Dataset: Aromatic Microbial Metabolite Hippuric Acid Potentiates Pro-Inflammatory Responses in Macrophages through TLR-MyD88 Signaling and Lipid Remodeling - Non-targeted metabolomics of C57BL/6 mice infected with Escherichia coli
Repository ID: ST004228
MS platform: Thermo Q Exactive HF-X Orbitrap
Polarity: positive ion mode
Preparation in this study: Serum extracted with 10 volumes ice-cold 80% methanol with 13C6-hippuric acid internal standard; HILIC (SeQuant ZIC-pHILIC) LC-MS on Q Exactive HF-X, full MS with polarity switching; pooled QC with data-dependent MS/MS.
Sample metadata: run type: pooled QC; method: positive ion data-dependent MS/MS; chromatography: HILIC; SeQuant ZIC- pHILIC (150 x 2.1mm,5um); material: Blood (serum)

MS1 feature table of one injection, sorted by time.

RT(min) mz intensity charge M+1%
18.52 374.9058 3.1e5 - -
18.53 149.0238 5.0e6 - -
18.53 111.0920 2.3e6 - -
18.58 88.0760 5.1e6 - -
18.59 59.0608 1.3e6 - -
18.61 171.1133 3.9e6 - -
18.61 114.0917 3.3e6 - -
18.62 87.0920 1.1e6 - -
18.64 61.0400 9.7e5 - -
18.65 111.0921 2.4e6 - -
18.65 74.0967 1.3e6 - -
18.65 72.0810 8.6e5 - -
18.65 53.0235 4.7e5 - -
18.67 118.0866 5.1e6 - -
18.67 198.9538 4.6e6 - -
18.67 122.0816 3.3e6 - -
18.67 239.1396 2.9e6 - -
18.67 224.1287 1.9e6 - -
18.67 123.0407 1.2e6 - -
18.67 259.9670 8.1e5 - -
18.67 552.8458 3.0e5 - -
18.68 59.0607 1.2e6 - -
18.70 239.1399 2.6e6 - -
18.70 528.9004 9.0e5 - -
18.70 143.0400 5.1e5 - -
18.70 239.9676 3.3e5 - -
18.71 176.9763 3.3e5 - -
18.73 257.9783 3.9e5 - -
18.73 195.1233 3.3e5 - -
18.74 198.9537 4.4e6 - -
18.77 59.0607 1.3e6 - -
18.79 88.0759 5.4e6 - -
18.79 118.0865 4.9e6 - -
18.79 104.0709 4.6e6 - -
18.79 171.1133 4.3e6 - -
18.79 74.0966 1.4e6 - -
18.79 376.8939 5.7e5 - -
18.80 115.1233 7.5e5 - -
18.80 212.0901 4.8e5 - -
18.86 235.9670 1.5e6 - -
